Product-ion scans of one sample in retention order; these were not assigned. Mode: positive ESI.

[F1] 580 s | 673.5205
[671.530,11]|[498.376,5]|[497.386,18]|[425.323,16]|[338.240,8]|[337.234,56]|[266.178,6]|[265.178,27]|[209.149,7]|[194.121,7]|[193.119,44]|[178.087,13]|[177.087,100]|[168.001,6].

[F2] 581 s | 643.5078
[498.378,5]|[497.377,18]|[364.366,5]|[353.265,4]|[338.229,4]|[337.276,4]|[337.232,37]|[209.151,4]|[194.111,4]|[193.119,43]|[178.088,8]|[177.087,100].

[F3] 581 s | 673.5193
[671.504,10]|[670.508,11]|[576.493,10]|[483.308,7]|[353.262,13]|[338.233,14]|[337.234,44]|[267.202,7]|[265.178,29]|[193.121,37]|[177.088,100]|[167.997,7]|[159.080,6]|[109.097,10].

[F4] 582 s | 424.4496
[422.429,5]|[422.377,33]|[342.229,4]|[340.357,3]|[336.280,7]|[257.261,27]|[256.260,100]|[134.094,4].

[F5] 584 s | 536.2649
[534.542,22]|[426.793,23]|[295.208,100]|[282.280,63]|[267.222,27]|[261.227,28]|[258.143,25]|[225.130,22]|[199.963,27]|[187.157,23]|[165.135,24]|[107.087,24]|[95.102,28]|[95.084,56].

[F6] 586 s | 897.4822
[767.349,8]|[731.422,12]|[676.369,16]|[675.353,38]|[621.299,11]|[620.294,14]|[619.286,52]|[564.231,31]|[563.230,100]|[457.171,10]|[415.193,10]|[219.172,28]|[205.118,11]|[163.109,30].

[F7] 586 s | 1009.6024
[785.348,7]|[733.411,7]|[732.420,24]|[731.409,19]|[729.290,14]|[711.275,9]|[676.356,11]|[675.355,38]|[620.288,33]|[619.288,42]|[565.240,8]|[564.230,28]|[563.225,100]|[415.178,19].

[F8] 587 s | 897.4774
[711.274,14]|[676.357,46]|[675.366,37]|[621.290,17]|[620.291,41]|[619.284,95]|[565.237,15]|[564.242,32]|[563.225,100]|[471.228,13]|[415.167,30]|[362.164,12]|[205.119,15]|[163.110,18].

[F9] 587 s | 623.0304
[623.029,100]|[558.021,48]|[540.002,89]|[477.984,51]|[475.985,30]|[455.989,46]|[415.972,17]|[413.977,26]|[393.974,47]|[353.959,18]|[331.950,18]|[310.023,12]|[289.944,16]|[269.933,11].

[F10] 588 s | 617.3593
[615.482,13]|[595.188,14]|[572.424,19]|[462.259,16]|[351.127,23]|[335.264,15]|[333.111,14]|[317.055,14]|[297.058,15]|[259.155,19]|[220.178,39]|[219.173,100]|[205.202,17]|[203.144,27].

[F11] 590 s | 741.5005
[741.504,100]|[603.541,10]|[493.460,7]|[396.414,11]|[285.112,7]|[279.269,9]|[224.053,7]|[195.128,9]|[194.997,11]|[193.126,7]|[192.005,7]|[153.144,8]|[149.102,7]|[113.114,7].

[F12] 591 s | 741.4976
[741.495,100]|[718.472,9]|[651.446,9]|[603.527,19]|[397.373,9]|[396.100,8]|[326.132,10]|[294.246,8]|[282.983,9]|[245.106,9]|[241.184,8]|[195.004,29]|[176.991,11]|[165.061,9].

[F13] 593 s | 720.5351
[608.417,79]|[594.370,34]|[593.372,36]|[564.421,39]|[549.472,56]|[548.382,39]|[496.288,100]|[467.237,33]|[452.303,42]|[390.257,35]|[327.075,65]|[324.153,35]|[278.136,43]|[106.071,34].

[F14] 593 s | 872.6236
[872.627,100]|[870.609,22]|[870.492,4]|[869.649,4]|[812.599,8]|[760.521,4]|[533.252,4]|[453.420,6]|[435.248,5]|[422.430,6]|[362.158,8]|[360.134,5]|[157.130,4]|[124.088,4].

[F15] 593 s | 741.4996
[741.506,100]|[739.529,13]|[738.581,14]|[738.533,12]|[603.543,27]|[550.487,11]|[467.383,11]|[404.151,12]|[279.277,13]|[267.177,13]|[195.003,30]|[150.127,12]|[133.092,14]|[113.097,13].

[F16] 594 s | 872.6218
[872.631,100]|[870.626,18]|[813.612,14]|[812.615,11]|[760.506,13]|[760.466,10]|[700.486,8]|[594.279,10]|[593.277,18]|[592.269,9]|[533.263,18]|[362.157,24]|[316.159,10]|[109.098,8].

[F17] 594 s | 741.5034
[741.501,100]|[739.502,14]|[693.397,7]|[603.531,11]|[553.284,7]|[363.249,7]|[293.272,7]|[259.215,8]|[217.101,7]|[195.007,11]|[184.988,7]|[163.152,11]|[121.097,8]|[110.106,7].

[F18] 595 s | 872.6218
[872.618,100]|[870.675,8]|[870.609,19]|[832.520,5]|[812.601,10]|[594.278,8]|[593.275,23]|[592.265,14]|[533.257,9]|[436.231,6]|[362.159,11]|[325.133,6]|[301.208,6]|[124.122,5].

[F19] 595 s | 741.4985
[741.494,100]|[739.469,9]|[655.408,10]|[603.533,30]|[552.333,8]|[397.371,8]|[374.292,10]|[323.295,8]|[300.144,8]|[195.006,21]|[153.078,8]|[143.064,9]|[135.116,10]|[95.085,8].

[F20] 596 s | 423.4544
[341.362,33]|[340.355,100]|[298.302,6]|[284.286,4]|[257.272,4]|[223.180,3]|[219.178,3]|[214.214,3]|[138.125,3]|[133.971,3]|[111.118,3]|[102.090,6].

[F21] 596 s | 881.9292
[878.604,15]|[375.289,35]|[374.291,100]|[350.165,13]|[223.240,20]|[217.095,14]|[209.227,14]|[195.212,15]|[171.054,15]|[153.166,22]|[139.146,23]|[126.137,12]|[125.134,39]|[111.115,30].

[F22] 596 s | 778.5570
[776.542,16]|[741.495,18]|[734.516,13]|[733.529,25]|[721.520,28]|[720.515,41]|[719.518,100]|[603.539,14]|[593.377,25]|[512.368,14]|[511.365,12]|[454.223,15]|[453.219,22]|[327.081,17].

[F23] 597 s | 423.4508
[423.448,8]|[421.188,9]|[341.394,15]|[341.370,17]|[341.345,12]|[340.357,100]|[336.278,7]|[284.285,8]|[257.267,6]|[253.157,7]|[191.007,6]|[188.941,7]|[158.986,6]|[117.115,7].

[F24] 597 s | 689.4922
[689.493,100]|[687.542,9]|[686.424,7]|[669.402,9]|[578.372,8]|[577.364,20]|[557.276,7]|[497.403,7]|[476.301,6]|[465.251,12]|[362.335,6]|[359.292,6]|[167.108,8]|[115.087,6].

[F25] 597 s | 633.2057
[630.464,24]|[468.223,26]|[466.218,91]|[411.161,20]|[410.166,51]|[396.142,55]|[354.098,100]|[340.083,37]|[298.038,24]|[243.174,20]|[213.134,25]|[200.125,20]|[187.107,35]|[170.116,21].

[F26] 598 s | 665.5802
[665.575,56]|[387.329,18]|[369.315,66]|[352.288,35]|[351.296,78]|[333.293,22]|[239.052,33]|[221.045,24]|[177.047,17]|[159.076,32]|[149.094,19]|[116.082,29]|[115.084,100]|[97.097,18].

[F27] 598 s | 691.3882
[691.382,100]|[689.483,37]|[689.369,5]|[688.502,11]|[631.500,6]|[619.304,5]|[579.379,8]|[577.399,9]|[577.364,12]|[465.228,5]|[395.334,5]|[194.126,6]|[172.123,5]|[140.155,6].

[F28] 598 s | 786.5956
[786.595,100]|[784.569,24]|[784.515,9]|[742.494,13]|[741.492,15]|[309.172,8]|[262.257,10]|[232.184,10]|[225.089,8]|[219.210,11]|[207.106,8]|[195.005,56]|[135.115,9]|[95.086,8].

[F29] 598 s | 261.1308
[258.879,26]|[241.946,51]|[228.860,88]|[222.899,43]|[215.888,26]|[182.087,100]|[177.949,52].

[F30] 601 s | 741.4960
[741.506,100]|[739.494,61]|[683.648,10]|[683.411,16]|[670.403,13]|[579.363,15]|[480.406,11]|[336.216,10]|[327.090,10]|[222.099,10]|[201.152,11]|[195.004,38]|[170.969,9]|[167.110,9].

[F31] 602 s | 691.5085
[691.509,100]|[689.490,48]|[688.543,5]|[580.385,6]|[579.385,25]|[578.366,10]|[577.368,29]|[467.253,12]|[466.252,7]|[465.246,8]|[426.376,5]|[196.126,5]|[151.111,6]|[123.113,11].

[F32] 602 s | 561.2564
[559.549,16]|[559.371,14]|[480.183,60]|[479.185,100]|[423.131,15]|[341.027,11]|[314.198,15]|[313.209,34]|[256.144,16]|[242.120,18]|[181.117,12]|[167.988,30]|[155.157,13]|[95.082,11].

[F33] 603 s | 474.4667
[474.461,100]|[307.296,19]|[294.281,38]|[279.247,18]|[210.182,20]|[198.047,18]|[168.139,32]|[167.995,22]|[167.138,30]|[149.123,19]|[135.113,19]|[133.105,49]|[123.116,29]|[112.116,20].

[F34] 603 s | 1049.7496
[1049.763,100]|[1047.715,23]|[449.278,9]|[387.196,9]|[375.255,9]|[372.263,8]|[308.266,10]|[307.270,16]|[275.176,9]|[239.184,8]|[168.065,9]|[151.146,9]|[141.164,10]|[136.122,10].

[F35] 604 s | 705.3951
[661.427,42]|[649.107,35]|[643.503,40]|[604.545,35]|[480.355,37]|[392.308,35]|[391.280,36]|[326.210,39]|[310.090,65]|[271.109,50]|[262.201,47]|[191.142,100]|[155.109,35]|[116.073,35].

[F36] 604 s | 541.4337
[541.427,100]|[539.524,15]|[539.425,15]|[538.820,15]|[498.402,19]|[403.186,17]|[401.276,45]|[372.174,16]|[292.193,17]|[261.125,27]|[259.258,22]|[218.154,22]|[191.151,16]|[124.123,23].

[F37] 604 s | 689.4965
[689.498,100]|[687.608,6]|[687.569,8]|[579.380,6]|[578.382,14]|[577.374,31]|[487.850,7]|[467.264,7]|[465.244,7]|[403.224,9]|[305.164,6]|[195.070,7]|[137.062,7]|[115.080,7].

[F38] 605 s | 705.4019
[705.395,100]|[703.523,6]|[703.407,6]|[661.437,11]|[606.505,7]|[605.371,20]|[563.505,7]|[549.320,10]|[495.238,7]|[343.321,6]|[277.157,6]|[271.105,7]|[215.044,6]|[164.079,8].

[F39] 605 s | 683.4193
[683.429,100]|[681.250,19]|[579.363,28]|[557.278,35]|[479.227,14]|[453.213,20]|[375.195,19]|[327.075,20]|[307.126,16]|[279.200,15]|[259.224,22]|[167.088,15]|[165.022,17]|[95.086,16].

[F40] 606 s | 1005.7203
[1005.729,100]|[1003.724,22]|[1003.653,13]|[1001.847,11]|[765.576,11]|[731.402,11]|[309.264,12]|[308.266,12]|[307.260,12]|[293.111,13]|[271.241,11]|[262.243,14]|[183.111,12]|[107.050,14].

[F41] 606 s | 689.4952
[689.502,100]|[687.571,11]|[687.530,10]|[686.458,20]|[578.384,16]|[577.362,41]|[521.265,11]|[465.245,21]|[379.052,11]|[336.135,12]|[325.202,11]|[217.123,12]|[173.079,12]|[159.113,14].

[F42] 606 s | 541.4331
[541.431,100]|[539.389,12]|[539.312,10]|[497.385,11]|[402.281,22]|[401.279,76]|[271.114,11]|[261.118,63]|[175.018,10]|[169.984,12]|[138.970,12]|[120.960,14]|[117.070,11]|[112.121,16].

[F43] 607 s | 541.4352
[541.434,100]|[538.527,11]|[402.271,15]|[401.280,93]|[283.278,12]|[261.122,45]|[261.045,8]|[170.987,9]|[136.028,9]|[127.127,11]|[120.964,19]|[120.946,11]|[108.094,8]|[105.034,14].

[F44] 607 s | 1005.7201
[1005.719,100]|[1003.768,5]|[1003.683,18]|[1002.751,6]|[946.685,5]|[747.571,5]|[706.419,6]|[444.948,5]|[428.391,5]|[307.262,28]|[181.121,6]|[173.113,5]|[147.113,5]|[95.085,5].

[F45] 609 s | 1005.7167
[1005.708,100]|[1003.748,7]|[1003.696,11]|[1002.685,7]|[604.520,7]|[477.213,8]|[438.442,7]|[365.085,7]|[352.304,9]|[320.169,9]|[308.262,11]|[307.265,10]|[267.197,7]|[184.066,9].

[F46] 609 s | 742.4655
[739.552,9]|[685.434,18]|[684.473,10]|[684.417,46]|[683.416,100]|[606.364,9]|[605.370,17]|[603.533,20]|[579.358,18]|[558.289,10]|[557.277,37]|[479.244,14]|[453.224,41]|[195.000,9].

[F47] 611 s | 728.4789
[685.428,35]|[684.439,69]|[684.398,27]|[683.423,100]|[580.369,27]|[579.360,56]|[557.284,43]|[557.261,36]|[480.235,27]|[479.240,28]|[453.223,34]|[431.142,39]|[327.077,38]|[173.143,31].

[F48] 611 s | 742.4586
[684.437,52]|[683.422,100]|[605.378,28]|[581.367,11]|[580.386,13]|[579.366,25]|[558.285,25]|[557.284,43]|[479.237,16]|[454.207,11]|[453.226,14]|[353.113,12]|[327.085,16]|[195.007,13].

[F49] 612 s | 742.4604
[739.164,14]|[685.427,14]|[684.419,38]|[683.425,100]|[605.378,34]|[580.370,20]|[579.362,37]|[557.281,53]|[480.234,18]|[479.240,21]|[453.224,28]|[353.089,20]|[327.083,22]|[195.000,23].

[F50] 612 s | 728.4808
[684.411,71]|[683.422,100]|[605.379,36]|[580.354,17]|[579.361,30]|[579.336,30]|[480.231,18]|[479.228,37]|[479.160,22]|[453.216,36]|[431.120,18]|[354.094,31]|[353.088,23]|[327.101,18].

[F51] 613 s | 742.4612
[684.440,42]|[684.395,39]|[683.425,100]|[605.367,28]|[580.349,26]|[579.378,41]|[579.332,38]|[557.270,31]|[479.266,26]|[479.227,30]|[453.226,46]|[431.169,26]|[195.019,30]|[195.000,29].

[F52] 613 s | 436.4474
[417.170,7]|[356.403,7]|[356.375,11]|[355.363,42]|[354.367,100]|[354.160,6]|[353.965,6]|[323.154,5]|[284.293,6]|[272.149,9]|[270.299,5]|[240.090,5]|[186.193,6]|[116.101,7].

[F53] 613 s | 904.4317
[902.740,18]|[902.604,19]|[858.831,22]|[771.523,18]|[679.481,18]|[626.245,18]|[394.364,18]|[299.135,20]|[263.208,18]|[230.085,19]|[213.017,84]|[181.037,49]|[172.965,24]|[170.970,100].

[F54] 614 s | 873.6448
[873.651,100]|[871.591,4]|[706.395,7]|[705.422,4]|[657.354,2]|[631.548,2]|[605.249,2]|[452.397,2]|[436.432,2]|[397.389,2]|[309.256,3]|[212.037,2]|[133.097,3]|[132.089,3].

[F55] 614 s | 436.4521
[434.425,6]|[383.133,6]|[355.381,16]|[354.378,100]|[328.114,7]|[318.178,7]|[312.322,7]|[269.261,6]|[217.855,6]|[212.951,5]|[201.049,7]|[169.987,8]|[117.961,6]|[116.105,7].

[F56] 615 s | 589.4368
[589.444,100]|[587.556,25]|[586.573,28]|[586.536,19]|[450.301,32]|[450.278,26]|[449.283,90]|[423.151,15]|[379.416,16]|[310.134,16]|[309.128,71]|[263.123,16]|[253.055,26]|[171.008,21].

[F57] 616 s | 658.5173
[658.523,81]|[656.572,83]|[655.542,100]|[655.486,43]|[438.303,43]|[419.254,32]|[392.319,70]|[390.198,32]|[378.296,47]|[373.272,53]|[319.098,34]|[264.063,35]|[165.091,73]|[148.077,33].

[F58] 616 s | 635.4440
[635.440,100]|[633.496,10]|[632.454,9]|[620.359,11]|[569.384,8]|[544.275,8]|[362.313,9]|[352.289,8]|[259.248,8]|[255.076,8]|[243.136,12]|[228.107,13]|[164.918,8]|[142.937,9].

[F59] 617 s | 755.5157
[752.704,16]|[697.485,36]|[697.414,32]|[617.533,19]|[571.295,35]|[557.254,15]|[468.310,15]|[451.143,15]|[308.314,16]|[239.238,18]|[196.001,23]|[195.000,100]|[120.967,21]|[109.100,15].

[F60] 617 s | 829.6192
[826.671,53]|[826.624,87]|[775.588,48]|[668.622,75]|[651.690,48]|[650.615,100]|[629.556,48]|[308.248,51]|[280.269,54]|[245.218,81]|[187.149,50]|[149.128,46]|[130.084,50]|[101.062,54].

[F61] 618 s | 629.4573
[629.454,100]|[627.184,7]|[589.471,6]|[589.432,11]|[589.347,9]|[449.258,8]|[374.262,9]|[351.303,7]|[327.233,6]|[231.077,8]|[180.173,8]|[179.009,6]|[175.017,12]|[175.002,6].

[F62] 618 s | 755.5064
[755.512,100]|[698.435,17]|[697.440,18]|[697.398,16]|[603.522,11]|[593.356,12]|[563.512,25]|[557.281,8]|[539.334,8]|[387.270,11]|[271.033,9]|[235.256,11]|[195.003,53]|[188.129,8].

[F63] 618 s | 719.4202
[719.428,100]|[716.407,4]|[663.455,6]|[635.300,4]|[608.441,4]|[608.401,6]|[607.406,19]|[552.336,10]|[551.334,26]|[549.490,6]|[495.274,19]|[439.211,9]|[167.994,4]|[115.085,4].

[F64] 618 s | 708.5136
[706.431,15]|[706.390,17]|[705.412,33]|[705.337,11]|[664.459,20]|[663.434,36]|[608.400,27]|[607.393,72]|[552.332,31]|[551.331,100]|[496.267,33]|[495.267,80]|[440.199,8]|[439.203,17].

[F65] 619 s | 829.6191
[829.628,100]|[827.590,9]|[759.584,8]|[710.558,9]|[685.427,12]|[667.308,9]|[461.212,9]|[377.192,8]|[373.368,9]|[326.286,12]|[166.101,15]|[165.117,24]|[125.096,9]|[113.139,9].

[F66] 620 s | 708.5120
[665.467,7]|[664.455,28]|[663.458,65]|[609.398,7]|[608.396,37]|[607.391,100]|[553.337,6]|[552.334,36]|[551.329,95]|[497.276,4]|[496.268,23]|[495.267,72]|[440.219,5]|[439.204,15].

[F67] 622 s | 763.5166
[761.581,17]|[761.537,9]|[760.553,15]|[759.565,11]|[743.566,8]|[741.493,8]|[576.486,10]|[344.273,8]|[341.253,8]|[175.115,8]|[164.007,15]|[102.078,21]|[101.070,100]|[100.114,10].

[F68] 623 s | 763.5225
[761.641,16]|[761.607,17]|[759.612,17]|[720.434,17]|[644.082,17]|[607.405,18]|[589.515,16]|[453.277,16]|[349.670,19]|[198.981,14]|[164.003,14]|[120.955,15]|[101.071,100]|[101.047,17].

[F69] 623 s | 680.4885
[678.425,28]|[677.421,20]|[664.465,27]|[663.449,55]|[608.393,82]|[607.382,93]|[552.328,56]|[551.328,90]|[497.307,19]|[496.275,44]|[495.263,100]|[439.199,21]|[427.046,16]|[351.300,22].

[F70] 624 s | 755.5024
[755.508,100]|[735.199,24]|[711.475,21]|[697.442,27]|[685.458,23]|[685.410,53]|[684.450,22]|[620.374,23]|[571.293,33]|[559.273,21]|[348.105,21]|[217.094,33]|[195.001,39]|[181.155,22].

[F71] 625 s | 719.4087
[717.560,29]|[716.532,39]|[701.544,26]|[686.474,30]|[652.448,24]|[627.521,28]|[608.414,44]|[607.424,95]|[607.361,48]|[552.319,29]|[551.335,56]|[495.290,93]|[495.239,100]|[189.168,25].

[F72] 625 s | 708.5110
[706.429,16]|[665.451,22]|[664.467,32]|[663.441,64]|[608.385,29]|[607.383,76]|[552.329,61]|[551.321,100]|[543.349,13]|[496.261,49]|[495.257,64]|[263.245,15]|[234.113,13]|[169.093,13].

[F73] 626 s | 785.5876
[720.661,26]|[719.402,14]|[663.444,10]|[617.496,11]|[608.393,11]|[589.511,12]|[559.487,9]|[412.309,10]|[288.029,9]|[195.000,100]|[184.070,12]|[142.941,10]|[124.082,40]|[123.096,11].

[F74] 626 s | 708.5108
[705.413,16]|[687.790,11]|[664.424,22]|[663.466,48]|[608.464,15]|[608.395,30]|[607.377,67]|[552.356,16]|[552.315,31]|[551.328,70]|[496.278,36]|[495.266,100]|[440.204,14]|[197.083,13].

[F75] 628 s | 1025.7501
[1025.765,100]|[965.762,16]|[853.568,15]|[797.573,16]|[678.445,15]|[601.517,18]|[467.243,15]|[445.325,15]|[434.311,16]|[421.143,17]|[416.174,23]|[356.061,16]|[329.186,22]|[240.185,15].

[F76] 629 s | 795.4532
[795.451,100]|[793.609,3]|[793.528,4]|[792.469,5]|[755.529,5]|[624.404,3]|[539.317,3]|[515.018,3]|[311.303,3]|[257.065,3]|[198.975,6]|[135.119,3]|[120.959,4]|[99.082,5].

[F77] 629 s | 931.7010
[931.699,100]|[930.173,7]|[929.698,8]|[927.744,8]|[795.438,12]|[720.409,6]|[655.583,6]|[653.447,7]|[635.471,16]|[635.434,6]|[631.665,6]|[319.227,6]|[318.209,7]|[107.088,10].

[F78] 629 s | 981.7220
[981.728,100]|[979.755,15]|[979.700,15]|[979.651,6]|[978.785,6]|[923.767,9]|[923.715,7]|[915.733,6]|[406.273,6]|[319.079,9]|[307.270,8]|[299.064,6]|[283.251,7]|[275.109,7].

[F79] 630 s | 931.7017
[931.710,100]|[929.710,13]|[929.637,7]|[796.484,10]|[653.478,6]|[652.461,15]|[651.469,9]|[636.465,7]|[635.474,10]|[594.185,8]|[319.222,11]|[300.995,6]|[233.139,7]|[194.992,9].

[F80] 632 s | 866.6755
[866.665,100]|[863.707,4]|[863.635,4]|[803.535,4]|[795.476,5]|[795.437,5]|[795.409,4]|[746.380,3]|[506.433,3]|[412.247,3]|[309.266,4]|[301.221,5]|[217.110,14]|[140.068,4].

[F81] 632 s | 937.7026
[937.708,100]|[935.735,11]|[935.685,9]|[933.775,8]|[933.697,18]|[867.689,22]|[866.672,22]|[567.256,7]|[515.475,7]|[300.155,7]|[283.271,9]|[281.250,6]|[259.248,8]|[228.154,7].

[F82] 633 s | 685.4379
[685.442,100]|[671.127,12]|[669.547,15]|[617.489,13]|[616.485,36]|[615.495,76]|[401.257,11]|[313.293,13]|[301.204,13]|[243.207,14]|[201.158,14]|[164.922,11]|[155.973,15]|[137.069,20].

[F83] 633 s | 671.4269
[669.568,100]|[669.454,84]|[602.518,89]|[433.191,74]|[373.368,74]|[366.125,88]|[352.310,78]|[335.166,76]|[301.296,94]|[289.259,67]|[275.043,71]|[237.236,71]|[191.088,74]|[137.104,74].

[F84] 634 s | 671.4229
[671.417,100]|[669.618,10]|[669.399,8]|[629.463,6]|[565.574,5]|[551.496,5]|[491.427,6]|[448.431,5]|[440.934,7]|[439.277,7]|[365.335,5]|[364.121,6]|[303.175,8]|[156.997,6].

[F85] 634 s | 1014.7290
[1014.729,100]|[1012.761,7]|[1012.714,6]|[1010.744,15]|[1009.788,8]|[1009.730,8]|[953.679,6]|[837.622,6]|[604.160,6]|[406.191,11]|[376.096,6]|[335.165,5]|[252.036,5]|[217.109,10].

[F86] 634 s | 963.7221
[963.719,100]|[961.708,23]|[960.686,5]|[959.747,11]|[959.690,12]|[904.750,5]|[903.749,10]|[752.505,5]|[333.174,5]|[326.199,4]|[311.269,5]|[309.288,12]|[226.948,6]|[174.084,5].

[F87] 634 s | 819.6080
[819.599,100]|[817.608,28]|[817.569,27]|[815.750,15]|[781.535,31]|[750.549,17]|[670.418,21]|[648.540,13]|[597.509,17]|[335.255,14]|[226.958,16]|[135.113,13]|[117.951,15]|[113.028,15].

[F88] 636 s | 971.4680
[971.460,68]|[903.746,12]|[697.167,22]|[696.172,25]|[695.169,44]|[694.180,39]|[693.169,100]|[678.166,11]|[677.143,9]|[676.147,10]|[675.163,37]|[646.148,9]|[645.161,9]|[620.138,8].

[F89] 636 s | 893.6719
[893.664,100]|[891.637,8]|[831.670,3]|[744.395,3]|[691.562,3]|[683.626,4]|[665.613,3]|[539.239,4]|[526.477,3]|[475.103,3]|[291.200,4]|[283.285,4]|[214.119,4]|[148.950,3].

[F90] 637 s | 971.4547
[971.459,51]|[969.744,21]|[967.715,14]|[696.150,24]|[695.165,49]|[694.157,20]|[693.162,100]|[678.140,12]|[677.176,10]|[677.133,20]|[676.153,12]|[675.141,38]|[643.128,15]|[619.114,11].

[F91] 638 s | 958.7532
[956.745,23]|[956.707,26]|[955.794,13]|[955.720,65]|[923.615,14]|[893.720,14]|[888.787,14]|[601.515,14]|[309.272,72]|[308.231,14]|[307.260,100]|[290.255,19]|[152.142,17]|[149.079,15].

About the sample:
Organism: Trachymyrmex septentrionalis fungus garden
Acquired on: maXis
Extract: dichloromethane-methanol 2:1
Method: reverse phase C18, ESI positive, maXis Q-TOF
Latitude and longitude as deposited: 32.88 N, 81.95 W
Material: fungus garden
Dataset: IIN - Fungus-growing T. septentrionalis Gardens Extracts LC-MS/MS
